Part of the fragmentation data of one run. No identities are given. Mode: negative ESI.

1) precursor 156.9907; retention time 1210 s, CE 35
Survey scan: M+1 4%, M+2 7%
over 25%: 59.014

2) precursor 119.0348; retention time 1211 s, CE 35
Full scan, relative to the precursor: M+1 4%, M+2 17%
over 25%: 59.014

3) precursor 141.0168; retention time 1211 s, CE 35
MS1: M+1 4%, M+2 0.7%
over 25%: 59.013
up to 25%: 78.918

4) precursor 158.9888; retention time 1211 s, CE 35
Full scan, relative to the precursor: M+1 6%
over 25%: 59.013
up to 25%: 60.993, 61.018

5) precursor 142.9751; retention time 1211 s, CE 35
over 25%: 59.014
up to 25%: 60.017, 61.018, 80.916, 99.006, 118.858

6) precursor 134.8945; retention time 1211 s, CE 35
over 25%: 59.013, 99.925, 134.894
up to 25%: 60.900

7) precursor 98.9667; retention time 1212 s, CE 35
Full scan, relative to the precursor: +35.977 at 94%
over 25%: 59.013, 60.993
up to 25%: 54.708, 59.092, 69.165, 88.618, 93.347

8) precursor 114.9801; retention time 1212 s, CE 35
over 25%: 53.283, 59.013, 65.857, 66.511, 74.631, 91.437, 94.870

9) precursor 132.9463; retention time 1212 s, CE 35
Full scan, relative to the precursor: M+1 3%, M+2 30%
over 25%: 59.014
up to 25%: 57.693, 64.423, 67.727, 72.907, 104.589, 112.492

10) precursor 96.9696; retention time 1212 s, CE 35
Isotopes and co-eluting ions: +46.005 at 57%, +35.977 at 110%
over 25%: 60.993
up to 25%: 58.848, 64.296, 64.842, 68.785, 75.857, 78.959, 81.590

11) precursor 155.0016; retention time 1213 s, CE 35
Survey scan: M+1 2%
over 25%: 59.014

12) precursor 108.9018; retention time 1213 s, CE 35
over 25%: 51.900, 53.815, 72.398, 91.967, 102.471, 106.687

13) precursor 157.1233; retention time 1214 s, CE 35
over 25%: 59.013

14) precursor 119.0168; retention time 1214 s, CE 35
over 25%: 59.014

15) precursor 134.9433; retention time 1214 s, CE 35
over 25%: 51.988, 59.013, 99.925, 119.853
up to 25%: 64.995

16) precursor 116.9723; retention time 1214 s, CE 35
over 25%: 59.013, 67.910, 99.925

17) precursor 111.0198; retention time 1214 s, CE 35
over 25%: 59.244, 62.395, 69.716, 73.016, 76.097, 88.129, 93.741, 98.689, 111.019

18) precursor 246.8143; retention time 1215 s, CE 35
over 25%: 71.075, 75.874, 92.928, 108.901, 120.109, 175.076

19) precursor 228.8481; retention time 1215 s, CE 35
over 25%: 59.013, 77.970, 89.986, 92.927, 112.130, 142.104

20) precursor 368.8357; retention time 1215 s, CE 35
over 25%: 57.039, 59.013, 129.075, 270.977, 302.123, 313.887

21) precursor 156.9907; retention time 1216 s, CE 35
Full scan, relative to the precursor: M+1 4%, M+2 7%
over 25%: 59.014

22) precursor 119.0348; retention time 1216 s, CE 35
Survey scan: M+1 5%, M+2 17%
over 25%: 59.014

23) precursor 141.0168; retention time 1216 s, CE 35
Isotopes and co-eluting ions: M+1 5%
over 25%: 59.013
up to 25%: 78.918

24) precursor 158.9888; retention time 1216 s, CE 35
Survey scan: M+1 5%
over 25%: 59.013
up to 25%: 60.017, 60.993, 61.018

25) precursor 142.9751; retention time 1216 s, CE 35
over 25%: 59.013
up to 25%: 60.017, 72.029, 76.019, 79.907, 80.916, 133.978

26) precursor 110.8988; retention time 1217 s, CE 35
over 25%: 58.385, 65.703, 66.794, 72.788, 82.349, 85.759, 91.649, 93.236, 104.747, 108.004

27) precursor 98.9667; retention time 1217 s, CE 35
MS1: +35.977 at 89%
over 25%: 59.013, 60.993
up to 25%: 69.961

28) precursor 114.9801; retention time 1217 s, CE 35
over 25%: 74.932, 104.098, 111.936

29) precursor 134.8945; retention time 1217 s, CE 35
over 25%: 59.013, 99.925, 134.894
up to 25%: 50.063, 60.993, 82.872, 84.089

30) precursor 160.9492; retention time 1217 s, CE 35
over 25%: 59.013, 60.993, 139.825, 150.004
up to 25%: 58.929, 75.980, 85.038

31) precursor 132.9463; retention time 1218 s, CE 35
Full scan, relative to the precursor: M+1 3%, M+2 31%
over 25%: 59.014
up to 25%: 75.071, 96.920, 109.103, 116.912

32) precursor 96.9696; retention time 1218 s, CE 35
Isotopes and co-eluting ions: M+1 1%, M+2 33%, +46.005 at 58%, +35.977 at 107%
over 25%: 60.993
up to 25%: 70.142, 71.900, 73.894

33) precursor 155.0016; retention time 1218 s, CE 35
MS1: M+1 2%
over 25%: 59.014
up to 25%: 76.970

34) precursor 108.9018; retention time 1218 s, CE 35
over 25%: 57.295, 62.390, 75.447, 79.750, 91.652

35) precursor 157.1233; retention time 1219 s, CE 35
over 25%: 59.014

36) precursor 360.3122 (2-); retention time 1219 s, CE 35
over 25%: 59.014, 236.861
up to 25%: 57.407, 88.597, 97.312, 108.902, 121.259, 141.909, 216.568, 374.312

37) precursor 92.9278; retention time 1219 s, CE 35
over 25%: 54.689, 55.534, 55.620, 59.013, 63.140, 65.014, 69.693, 76.379

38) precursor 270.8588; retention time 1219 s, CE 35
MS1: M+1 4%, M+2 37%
over 25%: 52.996, 55.016, 63.011, 132.946, 153.161

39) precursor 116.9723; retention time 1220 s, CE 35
over 25%: 51.213, 59.013, 61.543, 66.863, 94.813, 99.925
up to 25%: 51.320, 83.981, 102.547, 103.782

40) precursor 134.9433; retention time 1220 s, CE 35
over 25%: 56.077, 59.013, 60.993, 61.010, 99.925, 107.050

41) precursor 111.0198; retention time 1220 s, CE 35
over 25%: 58.061, 60.351, 67.226, 70.540, 80.577, 88.532, 98.401, 109.008, 111.019

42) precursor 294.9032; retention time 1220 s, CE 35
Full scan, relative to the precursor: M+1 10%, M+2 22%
over 25%: 59.014
up to 25%: 103.882, 108.901, 129.894

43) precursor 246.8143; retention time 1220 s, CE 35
over 25%: 108.901, 110.899, 150.187, 175.075, 176.084
up to 25%: 131.961, 140.968, 147.107

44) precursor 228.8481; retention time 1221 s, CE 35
over 25%: 51.173, 59.013, 67.694, 72.518, 74.172, 75.304, 82.246, 128.121, 166.184

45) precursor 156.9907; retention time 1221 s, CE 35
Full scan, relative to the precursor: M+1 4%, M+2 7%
over 25%: 59.014

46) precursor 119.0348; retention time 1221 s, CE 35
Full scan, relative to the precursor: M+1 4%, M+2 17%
over 25%: 59.014

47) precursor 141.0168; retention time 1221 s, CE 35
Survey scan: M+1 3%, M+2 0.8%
over 25%: 59.014
up to 25%: 78.918

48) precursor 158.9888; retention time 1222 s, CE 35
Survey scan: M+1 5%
over 25%: 59.014
up to 25%: 60.017, 60.993, 61.018

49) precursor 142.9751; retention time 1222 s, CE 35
over 25%: 59.013
up to 25%: 65.273, 80.916, 95.698, 104.163, 117.780

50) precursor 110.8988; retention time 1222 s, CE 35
over 25%: 60.395, 63.983, 66.439, 67.405, 71.775, 73.902, 92.523, 102.618

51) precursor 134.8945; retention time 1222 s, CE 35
over 25%: 59.013, 99.925, 134.894
up to 25%: 58.053, 124.054

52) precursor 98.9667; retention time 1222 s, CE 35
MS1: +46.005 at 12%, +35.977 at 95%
over 25%: 59.013, 60.993
up to 25%: 54.893, 61.902

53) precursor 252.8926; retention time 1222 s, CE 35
over 25%: 59.013, 62.000, 92.076, 93.071, 108.950, 133.111, 137.898, 247.797

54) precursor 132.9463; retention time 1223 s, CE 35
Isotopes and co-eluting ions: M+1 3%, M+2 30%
over 25%: 59.014
up to 25%: 58.242, 59.176, 72.352, 79.239, 83.289, 88.366, 112.158, 113.523, 123.730

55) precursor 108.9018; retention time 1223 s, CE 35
over 25%: 60.561, 67.099, 68.843, 70.792, 72.206, 73.946, 78.503, 84.086, 94.266, 98.365

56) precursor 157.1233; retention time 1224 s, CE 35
over 25%: 59.014

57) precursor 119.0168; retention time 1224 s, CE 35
over 25%: 59.014

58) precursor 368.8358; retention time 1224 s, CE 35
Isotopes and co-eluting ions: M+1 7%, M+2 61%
over 25%: 59.013, 92.927, 132.946, 149.984, 149.997, 150.003, 150.009, 287.253, 332.194, 337.671

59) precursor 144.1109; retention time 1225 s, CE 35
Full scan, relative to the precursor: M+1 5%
over 25%: 61.988, 89.036, 144.111

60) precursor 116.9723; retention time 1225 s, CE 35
over 25%: 53.032, 59.013, 99.925, 112.854

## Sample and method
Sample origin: Vibrio cholerae
Mass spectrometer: Thermo Fusion Orbitrap
Study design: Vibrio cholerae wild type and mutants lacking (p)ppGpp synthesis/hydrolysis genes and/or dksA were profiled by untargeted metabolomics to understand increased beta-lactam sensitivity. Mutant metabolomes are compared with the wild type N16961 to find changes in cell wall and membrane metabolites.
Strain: N16961 background
Method: hilic neg
Material: bacterial cells
This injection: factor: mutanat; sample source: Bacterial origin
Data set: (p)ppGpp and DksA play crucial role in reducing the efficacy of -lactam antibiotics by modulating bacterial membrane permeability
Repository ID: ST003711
